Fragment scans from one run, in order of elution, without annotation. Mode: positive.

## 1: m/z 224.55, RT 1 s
Masse 124.9086, Int. 10000
Masse 96.8717, Int. 8018
Masse 113.9188, Int. 3967
Masse 80.9861, Int. 3694
Masse 143.0629, Int. 2583
Masse 206.0539, Int. 2389
Masse 116.0020, Int. 2349
Masse 140.0467, Int. 1902
Masse 109.0410, Int. 1680
Masse 180.1075, Int. 1606
Masse 79.0113, Int. 1595
Masse 167.9005, Int. 1531
Masse 91.0450, Int. 1451
Masse 81.9918, Int. 1301

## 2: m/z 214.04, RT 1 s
Masse 196.0258, Int. 10000
Masse 158.0259, Int. 7783
Masse 172.9814, Int. 4973
Masse 186.0557, Int. 3767
Masse 102.0533, Int. 2644
Masse 171.9089, Int. 2452
Masse 87.9814, Int. 2312
Masse 130.1278, Int. 2246
Masse 161.1106, Int. 2079
Masse 190.1912, Int. 2012
Masse 115.9626, Int. 1685
Masse 100.0381, Int. 1552
Masse 80.9655, Int. 1495
Masse 196.9775, Int. 1309

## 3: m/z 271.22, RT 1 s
Masse 253.0738, Int. 10000
Masse 238.9824, Int. 7510
Masse 224.9144, Int. 2720
Masse 242.9742, Int. 2529
Masse 235.1338, Int. 2029
Masse 227.8968, Int. 1578
Masse 265.7758, Int. 1448
Masse 183.1002, Int. 1379
Masse 87.9444, Int. 1356
Masse 213.1620, Int. 1193
Masse 187.2029, Int. 944
Masse 229.0690, Int. 828
Masse 191.0978, Int. 745
Masse 203.1303, Int. 656

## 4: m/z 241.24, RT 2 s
Masse 223.0932, Int. 10000
Masse 227.1836, Int. 3516
Masse 205.0833, Int. 2664
Masse 156.9557, Int. 2446
Masse 224.1012, Int. 2262
Masse 205.7949, Int. 1692
Masse 192.8488, Int. 1569
Masse 132.9149, Int. 1562
Masse 191.0425, Int. 1198
Masse 195.1256, Int. 1037
Masse 111.1301, Int. 874
Masse 203.0000, Int. 837
Masse 91.0892, Int. 749
Masse 209.0418, Int. 736

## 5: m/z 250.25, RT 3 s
Masse 117.0741, Int. 10000
Masse 151.0230, Int. 9766
Masse 232.0485, Int. 5918
Masse 96.8535, Int. 3896
Masse 107.0917, Int. 3555
Masse 152.1062, Int. 3423
Masse 135.0317, Int. 2812
Masse 91.0243, Int. 2211
Masse 78.8882, Int. 2092
Masse 194.0200, Int. 1985
Masse 220.1163, Int. 1689
Masse 204.2075, Int. 1321
Masse 208.0782, Int. 1243
Masse 169.0443, Int. 1118

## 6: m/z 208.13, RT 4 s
Masse 190.0562, Int. 10000
Masse 180.0138, Int. 8872
Masse 151.8532, Int. 6738
Masse 183.9076, Int. 3958
Masse 126.1077, Int. 3279
Masse 184.8503, Int. 3269
Masse 171.9243, Int. 2639
Masse 191.0099, Int. 2340
Masse 80.9452, Int. 2216
Masse 149.1647, Int. 1764
Masse 175.1353, Int. 1567
Masse 120.0589, Int. 1412
Masse 166.9799, Int. 1331
Masse 127.0882, Int. 1203

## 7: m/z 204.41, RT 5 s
Masse 176.0441, Int. 10000
Masse 176.7847, Int. 9546
Masse 180.7948, Int. 8130
Masse 186.0237, Int. 7988
Masse 191.9669, Int. 7847
Masse 85.9143, Int. 7388
Masse 175.2038, Int. 5171
Masse 189.1638, Int. 5068
Masse 122.1271, Int. 4602
Masse 162.2112, Int. 4556
Masse 192.7985, Int. 2952
Masse 105.0327, Int. 2615
Masse 147.9466, Int. 2457
Masse 199.2289, Int. 1959

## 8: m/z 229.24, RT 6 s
Masse 130.0992, Int. 10000
Masse 211.0081, Int. 8462
Masse 201.0415, Int. 4307
Masse 151.0752, Int. 4268
Masse 172.9529, Int. 3333
Masse 222.9023, Int. 1685
Masse 223.8446, Int. 1543
Masse 152.0711, Int. 1350
Masse 159.1356, Int. 1326
Masse 131.1649, Int. 1210
Masse 105.0285, Int. 1156
Masse 140.9283, Int. 1114
Masse 217.1464, Int. 1096
Masse 207.0189, Int. 1083

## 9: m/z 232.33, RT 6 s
Masse 215.0868, Int. 10000
Masse 217.2627, Int. 7744
Masse 214.0461, Int. 7480
Masse 177.2227, Int. 5083
Masse 189.0488, Int. 4219
Masse 195.9601, Int. 3394
Masse 96.9894, Int. 2896
Masse 166.2042, Int. 2837
Masse 156.1638, Int. 2487
Masse 119.0175, Int. 2471
Masse 149.8701, Int. 2367
Masse 93.0740, Int. 2064
Masse 201.8835, Int. 1992
Masse 171.0902, Int. 1675

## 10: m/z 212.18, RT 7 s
Masse 200.0286, Int. 10000
Masse 194.0891, Int. 7534
Masse 184.0436, Int. 3191
Masse 170.1278, Int. 2473
Masse 166.1638, Int. 1880
Masse 176.0224, Int. 1559
Masse 156.1101, Int. 1453
Masse 152.9264, Int. 1393
Masse 208.8225, Int. 1153
Masse 167.0208, Int. 1143
Masse 140.0247, Int. 1119
Masse 164.1320, Int. 1040
Masse 179.8135, Int. 853
Masse 142.1444, Int. 781

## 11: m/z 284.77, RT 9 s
Masse 266.1519, Int. 10000
Masse 229.1057, Int. 8413
Masse 267.1108, Int. 7969
Masse 248.1980, Int. 6685
Masse 272.8070, Int. 4790
Masse 87.8717, Int. 4788
Masse 228.2250, Int. 4717
Masse 261.9011, Int. 4438
Masse 243.1199, Int. 4255
Masse 256.9035, Int. 3337
Masse 172.1072, Int. 3235
Masse 185.9401, Int. 3018
Masse 238.9071, Int. 2983
Masse 216.1543, Int. 2438

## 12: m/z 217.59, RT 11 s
Masse 175.0428, Int. 10000
Masse 161.1118, Int. 9077
Masse 146.9713, Int. 7891
Masse 199.1423, Int. 7681
Masse 200.0270, Int. 5845
Masse 190.0546, Int. 5293
Masse 133.0640, Int. 4458
Masse 188.9898, Int. 4150
Masse 194.8947, Int. 3760
Masse 134.9813, Int. 3096
Masse 130.1034, Int. 2815
Masse 203.1141, Int. 2412
Masse 104.8858, Int. 2316
Masse 109.0819, Int. 2245

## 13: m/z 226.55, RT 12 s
Masse 209.1993, Int. 10000
Masse 208.1124, Int. 9634
Masse 140.0405, Int. 3936
Masse 198.1009, Int. 3730
Masse 98.9837, Int. 3357
Masse 116.0634, Int. 3311
Masse 202.9651, Int. 3162
Masse 128.0406, Int. 2698
Masse 126.9420, Int. 2678
Masse 184.1861, Int. 2563
Masse 135.0796, Int. 2500
Masse 199.0574, Int. 2366
Masse 116.9563, Int. 2311
Masse 145.0020, Int. 2168

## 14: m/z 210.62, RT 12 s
Masse 153.8985, Int. 10000
Masse 182.0273, Int. 7173
Masse 193.1334, Int. 4893
Masse 155.0536, Int. 4807
Masse 150.0951, Int. 3423
Masse 80.9586, Int. 2996
Masse 133.1430, Int. 2327
Masse 165.1491, Int. 2277
Masse 140.9543, Int. 1799
Masse 183.0618, Int. 1664
Masse 110.9484, Int. 1516
Masse 168.1314, Int. 1475
Masse 128.0710, Int. 1459
Masse 179.0318, Int. 1300

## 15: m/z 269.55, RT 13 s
Masse 251.1896, Int. 10000
Masse 237.1293, Int. 6382
Masse 241.2040, Int. 6265
Masse 218.9942, Int. 1815
Masse 233.1436, Int. 1726
Masse 191.1703, Int. 1323
Masse 209.2058, Int. 1226
Masse 242.2232, Int. 1219
Masse 177.1969, Int. 672
Masse 210.0941, Int. 496
Masse 256.7180, Int. 464
Masse 182.9263, Int. 453
Masse 205.2414, Int. 426
Masse 151.1445, Int. 407

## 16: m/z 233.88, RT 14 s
Masse 104.9852, Int. 10000
Masse 215.9948, Int. 1170
Masse 178.0689, Int. 1162
Masse 158.8236, Int. 707
Masse 198.1530, Int. 524
Masse 175.1022, Int. 522
Masse 220.1286, Int. 464
Masse 206.1502, Int. 463
Masse 174.0565, Int. 453
Masse 128.1181, Int. 411
Masse 214.1162, Int. 394
Masse 218.1514, Int. 381
Masse 121.8854, Int. 349
Masse 136.9790, Int. 337

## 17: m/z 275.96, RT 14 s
Masse 240.0542, Int. 10000
Masse 257.2549, Int. 5654
Masse 258.1888, Int. 5288
Masse 238.2741, Int. 4390
Masse 267.0803, Int. 4287
Masse 234.9499, Int. 4153
Masse 234.0100, Int. 4055
Masse 233.0707, Int. 1927
Masse 274.2903, Int. 1857
Masse 175.2129, Int. 1740
Masse 164.7993, Int. 1517
Masse 136.0625, Int. 1484
Masse 269.9337, Int. 1461
Masse 253.2570, Int. 1113

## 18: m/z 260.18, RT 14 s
Masse 214.0016, Int. 10000
Masse 232.1701, Int. 6797
Masse 224.0282, Int. 5991
Masse 184.0237, Int. 3552
Masse 227.9030, Int. 2661
Masse 243.1615, Int. 2605
Masse 217.9885, Int. 2327
Masse 95.9038, Int. 2090
Masse 189.0013, Int. 1807
Masse 189.8385, Int. 1631
Masse 231.1165, Int. 1511
Masse 96.8602, Int. 1411
Masse 128.0639, Int. 1217
Masse 133.9601, Int. 1169

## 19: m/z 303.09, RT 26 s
Masse 285.1463, Int. 10000
Masse 260.8398, Int. 2217
Masse 257.2394, Int. 2026
Masse 274.9887, Int. 1907
Masse 243.2621, Int. 1606
Masse 230.9455, Int. 1584
Masse 247.0526, Int. 1459
Masse 213.1660, Int. 1300
Masse 291.9986, Int. 1255
Masse 217.1382, Int. 1158
Masse 119.1218, Int. 1069
Masse 126.8879, Int. 953
Masse 211.1571, Int. 826
Masse 264.2287, Int. 781

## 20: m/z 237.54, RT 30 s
Masse 219.0210, Int. 10000
Masse 222.2005, Int. 6416
Masse 201.1810, Int. 3738
Masse 176.9082, Int. 2922
Masse 159.0703, Int. 2422
Masse 191.0858, Int. 2142
Masse 193.1050, Int. 1849
Masse 192.0498, Int. 1809
Masse 220.1976, Int. 1758
Masse 149.0865, Int. 1453
Masse 209.0565, Int. 1235
Masse 202.2042, Int. 1165
Masse 181.0065, Int. 1149
Masse 166.9555, Int. 1069

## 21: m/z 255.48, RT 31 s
Masse 236.9691, Int. 10000
Masse 129.9986, Int. 2664
Masse 219.1421, Int. 2340
Masse 87.9851, Int. 1375
Masse 238.2192, Int. 1038
Masse 223.1396, Int. 878
Masse 213.2498, Int. 824
Masse 232.0041, Int. 784
Masse 195.1177, Int. 776
Masse 209.2002, Int. 585
Masse 226.9695, Int. 513
Masse 139.1120, Int. 497
Masse 163.1124, Int. 491
Masse 241.0498, Int. 403

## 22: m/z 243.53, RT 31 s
Masse 225.2558, Int. 10000
Masse 186.7901, Int. 6514
Masse 215.1185, Int. 3240
Masse 200.0090, Int. 3225
Masse 213.9769, Int. 2172
Masse 201.1023, Int. 1918
Masse 197.1078, Int. 1876
Masse 182.8307, Int. 1808
Masse 173.0404, Int. 1562
Masse 169.0450, Int. 1549
Masse 205.1273, Int. 1484
Masse 222.1452, Int. 1398
Masse 226.1616, Int. 1324
Masse 159.9535, Int. 1299

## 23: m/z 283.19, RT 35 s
Masse 265.1604, Int. 10000
Masse 247.1936, Int. 3508
Masse 251.0862, Int. 1938
Masse 222.9930, Int. 1281
Masse 237.1271, Int. 1079
Masse 254.8288, Int. 870
Masse 219.0219, Int. 813
Masse 259.1417, Int. 776
Masse 229.2061, Int. 717
Masse 259.9580, Int. 692
Masse 137.1193, Int. 633
Masse 221.1775, Int. 589
Masse 177.1127, Int. 579
Masse 244.8662, Int. 542

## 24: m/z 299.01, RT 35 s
Masse 281.0453, Int. 10000
Masse 252.8547, Int. 1735
Masse 292.8785, Int. 1621
Masse 211.9821, Int. 1608
Masse 267.0745, Int. 1285
Masse 221.1909, Int. 1155
Masse 245.0070, Int. 1085
Masse 297.3622, Int. 1072
Masse 225.1131, Int. 1028
Masse 263.1445, Int. 894
Masse 207.1815, Int. 880
Masse 145.1084, Int. 796
Masse 175.0428, Int. 760
Masse 284.0377, Int. 742

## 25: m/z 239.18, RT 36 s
Masse 221.1191, Int. 10000
Masse 211.1888, Int. 6177
Masse 215.8641, Int. 3079
Masse 223.9338, Int. 2117
Masse 160.2081, Int. 1754
Masse 132.9526, Int. 1451
Masse 193.1326, Int. 1290
Masse 151.1079, Int. 1124
Masse 109.0841, Int. 1024
Masse 227.1708, Int. 1017
Masse 83.0559, Int. 995
Masse 189.2404, Int. 927
Masse 178.2203, Int. 880
Masse 88.8763, Int. 748

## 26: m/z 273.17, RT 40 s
Masse 255.0028, Int. 10000
Masse 227.1844, Int. 3533
Masse 245.0779, Int. 3525
Masse 213.1098, Int. 2047
Masse 215.1184, Int. 1637
Masse 255.9187, Int. 1494
Masse 231.0385, Int. 1254
Masse 264.2996, Int. 1247
Masse 161.1951, Int. 1000
Masse 201.0474, Int. 898
Masse 203.0883, Int. 793
Masse 229.1202, Int. 764
Masse 188.0288, Int. 746
Masse 235.1111, Int. 735

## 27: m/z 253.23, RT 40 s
Masse 235.1339, Int. 10000
Masse 196.9483, Int. 2808
Masse 217.2695, Int. 2800
Masse 225.2362, Int. 2117
Masse 192.9528, Int. 1421
Masse 207.0487, Int. 1259
Masse 123.0725, Int. 1198
Masse 133.0417, Int. 835
Masse 126.8816, Int. 824
Masse 170.1938, Int. 775
Masse 246.8523, Int. 743
Masse 155.0450, Int. 718
Masse 178.8518, Int. 664
Masse 195.1458, Int. 661

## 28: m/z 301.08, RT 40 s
Masse 282.7960, Int. 10000
Masse 255.1587, Int. 5620
Masse 272.2809, Int. 4497
Masse 273.2100, Int. 4253
Masse 241.1335, Int. 4080
Masse 231.2695, Int. 3550
Masse 209.2265, Int. 2625
Masse 292.3310, Int. 2510
Masse 266.2250, Int. 2428
Masse 189.0924, Int. 2103
Masse 140.8737, Int. 1710
Masse 289.1863, Int. 1606
Masse 259.1778, Int. 1523
Masse 157.0788, Int. 1453

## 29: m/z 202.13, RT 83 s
Masse 190.1606, Int. 10000
Masse 184.1252, Int. 3408
Masse 156.0123, Int. 1431
Masse 173.9980, Int. 1164
Masse 161.0285, Int. 1140
Masse 180.9929, Int. 903
Masse 142.0477, Int. 772
Masse 174.9918, Int. 684
Masse 160.0533, Int. 658
Masse 187.0375, Int. 516
Masse 142.8867, Int. 512
Masse 97.0795, Int. 367
Masse 100.0288, Int. 344
Masse 166.1520, Int. 325

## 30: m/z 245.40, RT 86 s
Masse 221.7534, Int. 10000
Masse 238.8611, Int. 531
Masse 238.0511, Int. 327
Masse 235.9922, Int. 205

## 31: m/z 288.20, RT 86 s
Masse 274.1697, Int. 10000
Masse 230.1799, Int. 6836
Masse 271.0513, Int. 1216
Masse 174.8993, Int. 1121
Masse 281.8757, Int. 898
Masse 185.9761, Int. 894
Masse 265.8412, Int. 768
Masse 170.9731, Int. 687
Masse 259.9195, Int. 662
Masse 263.8951, Int. 620
Masse 246.0741, Int. 488
Masse 279.1349, Int. 475
Masse 186.8525, Int. 450
Masse 176.9849, Int. 444

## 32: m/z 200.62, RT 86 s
Masse 173.1607, Int. 10000
Masse 183.0599, Int. 9302
Masse 144.0534, Int. 3594
Masse 130.0252, Int. 2561
Masse 184.0916, Int. 1843
Masse 182.0657, Int. 1431
Masse 101.9848, Int. 1065
Masse 145.0205, Int. 959
Masse 87.8851, Int. 923
Masse 159.1317, Int. 728
Masse 184.9522, Int. 618
Masse 113.9817, Int. 613
Masse 186.0298, Int. 516
Masse 131.0741, Int. 468

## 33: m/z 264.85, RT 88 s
Masse 259.3015, Int. 10000
Masse 246.2486, Int. 3296
Masse 258.1649, Int. 2311
Masse 247.0801, Int. 1951
Masse 260.0564, Int. 1567
Masse 218.8340, Int. 1190
Masse 237.0869, Int. 1168
Masse 189.0553, Int. 1107
Masse 208.9137, Int. 1078
Masse 222.8037, Int. 960
Masse 207.1237, Int. 890
Masse 240.1140, Int. 787
Masse 248.9518, Int. 762
Masse 205.1281, Int. 667

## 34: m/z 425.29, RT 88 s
Masse 393.1349, Int. 10000
Masse 308.9072, Int. 3535
Masse 366.9172, Int. 1159
Masse 366.2082, Int. 1095
Masse 306.8534, Int. 1068
Masse 401.3729, Int. 985
Masse 406.6965, Int. 984
Masse 365.2135, Int. 972
Masse 401.9846, Int. 778
Masse 383.8888, Int. 668
Masse 328.7040, Int. 640
Masse 397.0597, Int. 636
Masse 378.9415, Int. 582
Masse 367.8724, Int. 580

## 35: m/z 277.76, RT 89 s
Masse 236.8692, Int. 10000
Masse 182.0844, Int. 7056
Masse 220.0597, Int. 2241
Masse 253.9596, Int. 1633
Masse 268.2559, Int. 1570
Masse 183.1526, Int. 1216
Masse 233.0983, Int. 971
Masse 270.3115, Int. 717
Masse 218.1643, Int. 558
Masse 185.1605, Int. 472
Masse 245.9486, Int. 426
Masse 269.3261, Int. 406
Masse 231.9275, Int. 403
Masse 220.8513, Int. 369

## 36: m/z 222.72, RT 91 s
Masse 96.8820, Int. 10000
Masse 204.9976, Int. 2150
Masse 203.9513, Int. 817
Masse 164.9953, Int. 632
Masse 139.0136, Int. 623
Masse 166.1118, Int. 539
Masse 199.0100, Int. 534
Masse 163.1303, Int. 481
Masse 176.1151, Int. 475
Masse 199.8695, Int. 453
Masse 184.9621, Int. 426
Masse 80.9607, Int. 424
Masse 146.8381, Int. 412
Masse 187.1081, Int. 374

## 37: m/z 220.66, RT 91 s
Masse 161.0386, Int. 10000
Masse 202.0933, Int. 4985
Masse 196.9272, Int. 2861
Masse 191.9825, Int. 2678
Masse 197.9165, Int. 2578
Masse 174.0577, Int. 1910
Masse 125.9271, Int. 1804
Masse 131.0559, Int. 1661
Masse 184.1737, Int. 1620
Masse 190.1192, Int. 1521
Masse 174.8112, Int. 1499
Masse 202.9033, Int. 1438
Masse 193.0918, Int. 1432
Masse 134.1615, Int. 1334

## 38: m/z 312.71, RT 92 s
Masse 289.7269, Int. 10000
Masse 255.0251, Int. 4507
Masse 294.7540, Int. 3203
Masse 196.7962, Int. 3142
Masse 252.7406, Int. 2681
Masse 277.1009, Int. 1973
Masse 306.8900, Int. 1469
Masse 293.9826, Int. 1410
Masse 198.8278, Int. 1349
Masse 298.2099, Int. 1283
Masse 306.2853, Int. 765
Masse 216.9984, Int. 472
Masse 244.2539, Int. 445
Masse 187.0265, Int. 439

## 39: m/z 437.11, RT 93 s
Masse 379.2147, Int. 10000
Masse 368.8953, Int. 3711
Masse 318.8861, Int. 1693
Masse 254.8636, Int. 1648
Masse 320.9398, Int. 1517
Masse 408.4062, Int. 588
Masse 390.9297, Int. 461
Masse 418.6881, Int. 391
Masse 376.8850, Int. 388
Masse 310.9035, Int. 386
Masse 224.9226, Int. 374
Masse 188.9291, Int. 339
Masse 264.8607, Int. 319

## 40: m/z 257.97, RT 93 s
Masse 234.7928, Int. 10000
Masse 234.1203, Int. 2983
Masse 186.0719, Int. 1209
Masse 247.8834, Int. 757
Masse 247.2190, Int. 457
Masse 214.0117, Int. 291
Masse 240.1422, Int. 264
Masse 198.9766, Int. 239
Masse 235.8141, Int. 224
Masse 230.0516, Int. 218
Masse 190.1385, Int. 205

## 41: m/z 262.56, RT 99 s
Masse 238.7678, Int. 10000
Masse 239.9854, Int. 9146
Masse 253.0771, Int. 7217
Masse 256.1087, Int. 5122
Masse 243.9495, Int. 4487
Masse 188.9246, Int. 3745
Masse 235.1954, Int. 3223
Masse 245.0054, Int. 2996
Masse 256.7839, Int. 2949
Masse 149.9917, Int. 2781
Masse 233.9672, Int. 2673
Masse 151.1151, Int. 2083
Masse 158.9270, Int. 1421
Masse 219.9547, Int. 1416

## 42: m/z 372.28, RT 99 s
Masse 370.1111, Int. 10000
Masse 354.3823, Int. 9950
Masse 348.9019, Int. 8247
Masse 368.8773, Int. 4830
Masse 355.2783, Int. 4121
Masse 353.7685, Int. 4004
Masse 329.8582, Int. 3608
Masse 352.9030, Int. 2004
Masse 312.0439, Int. 1848
Masse 366.7333, Int. 1705
Masse 362.6574, Int. 1685
Masse 267.1786, Int. 1171
Masse 261.0409, Int. 1065
Masse 320.6873, Int. 995

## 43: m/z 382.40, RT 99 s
Masse 369.0153, Int. 10000
Masse 312.1553, Int. 9961
Masse 380.8324, Int. 9854
Masse 372.4137, Int. 8569
Masse 354.0841, Int. 8467
Masse 355.2501, Int. 7852
Masse 373.2898, Int. 7285
Masse 367.9286, Int. 7183
Masse 360.2551, Int. 7173
Masse 314.2155, Int. 6602
Masse 376.6917, Int. 6514
Masse 366.6982, Int. 6045
Masse 362.1731, Int. 5962
Masse 358.3302, Int. 5811

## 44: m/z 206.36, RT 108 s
Masse 188.1764, Int. 10000
Masse 163.9951, Int. 2377
Masse 122.0657, Int. 1639
Masse 178.0753, Int. 1276
Masse 146.9867, Int. 1248
Masse 148.0463, Int. 1000
Masse 149.1807, Int. 824
Masse 171.0463, Int. 722
Masse 194.1770, Int. 707
Masse 189.2013, Int. 697
Masse 179.0446, Int. 634
Masse 197.2335, Int. 623
Masse 175.9375, Int. 530
Masse 81.0241, Int. 511

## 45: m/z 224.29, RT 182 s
Masse 96.9733, Int. 10000
Masse 124.9769, Int. 8086
Masse 113.8983, Int. 4504
Masse 168.0665, Int. 3208
Masse 206.0369, Int. 3088
Masse 81.0082, Int. 3062
Masse 143.0790, Int. 2186
Masse 116.0626, Int. 2148
Masse 109.0069, Int. 2142
Masse 140.1222, Int. 2126
Masse 144.9993, Int. 2065
Masse 91.0862, Int. 2017
Masse 172.1286, Int. 1943
Masse 78.9309, Int. 1816

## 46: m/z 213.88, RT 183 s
Masse 157.8967, Int. 10000
Masse 196.1525, Int. 9917
Masse 168.2087, Int. 4653
Masse 141.0163, Int. 3865
Masse 179.1790, Int. 3638
Masse 172.1205, Int. 2781
Masse 203.8932, Int. 2072
Masse 102.0180, Int. 2058
Masse 129.9823, Int. 1799
Masse 185.8041, Int. 1700
Masse 173.0517, Int. 1500
Masse 208.8182, Int. 1237
Masse 87.9397, Int. 1160
Masse 135.1498, Int. 1124

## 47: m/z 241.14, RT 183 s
Masse 223.1265, Int. 10000
Masse 123.1189, Int. 1344
Masse 185.1447, Int. 1002
Masse 186.1304, Int. 938
Masse 79.0366, Int. 751
Masse 235.8151, Int. 726
Masse 213.2104, Int. 708
Masse 97.0132, Int. 706
Masse 148.1299, Int. 660
Masse 163.1132, Int. 660
Masse 205.2204, Int. 658
Masse 121.0501, Int. 630
Masse 197.9037, Int. 569
Masse 135.0967, Int. 538

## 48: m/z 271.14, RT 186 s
Masse 253.2760, Int. 10000
Masse 239.1180, Int. 8452
Masse 234.9998, Int. 3882
Masse 211.0293, Int. 2595
Masse 240.0049, Int. 2571
Masse 212.8927, Int. 1996
Masse 215.1624, Int. 1967
Masse 221.0619, Int. 1936
Masse 229.0872, Int. 1907
Masse 157.1047, Int. 1892
Masse 133.0361, Int. 1851
Masse 225.8673, Int. 1676
Masse 201.0674, Int. 1477
Masse 230.1065, Int. 1149

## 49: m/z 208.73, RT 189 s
Masse 191.0077, Int. 10000
Masse 167.0411, Int. 6943
Masse 189.9333, Int. 6685
Masse 194.2164, Int. 5518
Masse 137.8802, Int. 4634
Masse 139.0538, Int. 3872
Masse 165.9908, Int. 3765
Masse 163.1537, Int. 3591
Masse 181.0754, Int. 3538
Masse 123.9858, Int. 2903
Masse 152.9904, Int. 2688
Masse 184.0901, Int. 2390
Masse 81.1089, Int. 2095
Masse 120.9237, Int. 1880

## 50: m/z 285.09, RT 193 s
Masse 267.0533, Int. 10000
Masse 270.8470, Int. 5464
Masse 275.7638, Int. 3501
Masse 253.0159, Int. 3206
Masse 243.0320, Int. 2264
Masse 225.1747, Int. 2137
Masse 249.0490, Int. 2014
Masse 213.9800, Int. 1335
Masse 235.2931, Int. 1278
Masse 145.1753, Int. 1204
Masse 159.1361, Int. 1180
Masse 238.9144, Int. 1081
Masse 279.3155, Int. 1054
Masse 257.2244, Int. 768

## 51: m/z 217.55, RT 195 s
Masse 161.0566, Int. 10000
Masse 175.0397, Int. 7139
Masse 147.0840, Int. 6006
Masse 199.0901, Int. 4131
Masse 133.0585, Int. 3235
Masse 199.9909, Int. 2469
Masse 189.1615, Int. 2373
Masse 135.1374, Int. 2170
Masse 194.8599, Int. 2113
Masse 176.2160, Int. 1857
Masse 119.0266, Int. 1798
Masse 121.0953, Int. 1667
Masse 190.0165, Int. 1453
Masse 105.0359, Int. 1400

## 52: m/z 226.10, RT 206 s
Masse 198.0471, Int. 10000
Masse 208.0815, Int. 9092
Masse 180.0510, Int. 5283
Masse 193.7963, Int. 5073
Masse 142.0089, Int. 4033
Masse 201.9727, Int. 3909
Masse 209.0127, Int. 3738
Masse 170.1002, Int. 2849
Masse 140.1410, Int. 2759
Masse 147.1943, Int. 2389
Masse 107.9674, Int. 2368
Masse 127.0904, Int. 2318
Masse 188.1306, Int. 1941
Masse 109.0123, Int. 1924

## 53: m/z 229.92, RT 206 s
Masse 212.0888, Int. 10000
Masse 130.1344, Int. 5542
Masse 184.0731, Int. 3813
Masse 131.1648, Int. 3311
Masse 197.7696, Int. 3176
Masse 212.9674, Int. 2988
Masse 211.1184, Int. 2786
Masse 186.0765, Int. 2729
Masse 221.0085, Int. 2532
Masse 207.1228, Int. 2478
Masse 202.1528, Int. 2277
Masse 215.0331, Int. 2212
Masse 114.0074, Int. 2101
Masse 148.9936, Int. 2087

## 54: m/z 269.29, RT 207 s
Masse 251.0709, Int. 10000
Masse 241.2000, Int. 4902
Masse 237.1105, Int. 4392
Masse 233.1833, Int. 2068
Masse 209.2560, Int. 1073
Masse 245.7914, Int. 1063
Masse 191.1844, Int. 944
Masse 223.1614, Int. 670
Masse 215.0290, Int. 652
Masse 149.0632, Int. 576
Masse 177.1920, Int. 480
Masse 254.1353, Int. 467
Masse 201.0766, Int. 459
Masse 151.1517, Int. 425

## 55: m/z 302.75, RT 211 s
Masse 279.7334, Int. 10000
Masse 284.7863, Int. 5742
Masse 271.0396, Int. 5190
Masse 257.1642, Int. 4937
Masse 273.7351, Int. 3608
Masse 266.0846, Int. 3533
Masse 217.0140, Int. 3015
Masse 199.1734, Int. 2849
Masse 214.0489, Int. 2644
Masse 266.9613, Int. 2632
Masse 293.8063, Int. 2349
Masse 177.1384, Int. 2310
Masse 260.1790, Int. 2163
Masse 110.9884, Int. 2054

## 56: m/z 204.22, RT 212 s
Masse 85.9738, Int. 10000
Masse 189.1160, Int. 8062
Masse 185.9949, Int. 7500
Masse 162.8844, Int. 5645
Masse 177.0826, Int. 3135
Masse 122.0835, Int. 2961
Masse 147.9776, Int. 2910
Masse 167.8355, Int. 2678
Masse 162.0647, Int. 2087
Masse 126.0280, Int. 1565
Masse 187.9430, Int. 1438
Masse 105.0746, Int. 1364
Masse 132.9861, Int. 1271
Masse 97.9045, Int. 1196

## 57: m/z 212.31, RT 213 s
Masse 188.8109, Int. 10000
Masse 194.1225, Int. 9800
Masse 184.1446, Int. 9565
Masse 170.1304, Int. 6050
Masse 138.0367, Int. 5215
Masse 150.0858, Int. 5127
Masse 207.8499, Int. 4497
Masse 81.0770, Int. 4390
Masse 156.1467, Int. 3953
Masse 85.9615, Int. 2864
Masse 155.1542, Int. 2717
Masse 201.0725, Int. 2708
Masse 136.0868, Int. 2369
Masse 186.0099, Int. 2335

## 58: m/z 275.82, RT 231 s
Masse 258.1140, Int. 10000
Masse 257.0721, Int. 7617
Masse 238.1013, Int. 3184
Masse 205.0650, Int. 2927
Masse 240.0970, Int. 2883
Masse 248.0385, Int. 2408
Masse 234.9737, Int. 2147
Masse 188.2412, Int. 2106
Masse 219.1040, Int. 1573
Masse 178.1274, Int. 1228
Masse 118.0008, Int. 1119
Masse 230.1386, Int. 1118
Masse 266.3270, Int. 1014
Masse 216.1957, Int. 920

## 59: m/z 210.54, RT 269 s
Masse 153.8841, Int. 10000
Masse 193.2415, Int. 6318
Masse 164.0869, Int. 6221
Masse 183.1546, Int. 3625
Masse 196.1980, Int. 3430
Masse 165.0144, Int. 2778
Masse 166.0282, Int. 2303
Masse 169.0581, Int. 2123
Masse 139.0185, Int. 2084
Masse 167.8985, Int. 2059
Masse 181.1647, Int. 1750
Masse 182.1948, Int. 1704
Masse 127.9586, Int. 1677
Masse 124.9471, Int. 1641

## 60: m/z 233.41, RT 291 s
Masse 217.2481, Int. 10000
Masse 177.1593, Int. 7280
Masse 215.0199, Int. 5386
Masse 218.1406, Int. 2898
Masse 187.1842, Int. 2435
Masse 205.1135, Int. 2268
Masse 105.0269, Int. 2145
Masse 135.0569, Int. 1740
Masse 162.8864, Int. 1427
Masse 149.1924, Int. 1177
Masse 147.0814, Int. 1123
Masse 184.0075, Int. 1074
Masse 175.1653, Int. 978
Masse 159.1189, Int. 935

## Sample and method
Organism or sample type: Okeania plumata
Instrument: LTQ Advantage Max spectrometer
Material: cyanobacteria
Method: LTQ Advantage Max
Study: Cyanobacteria, Okeania plumata
Accession: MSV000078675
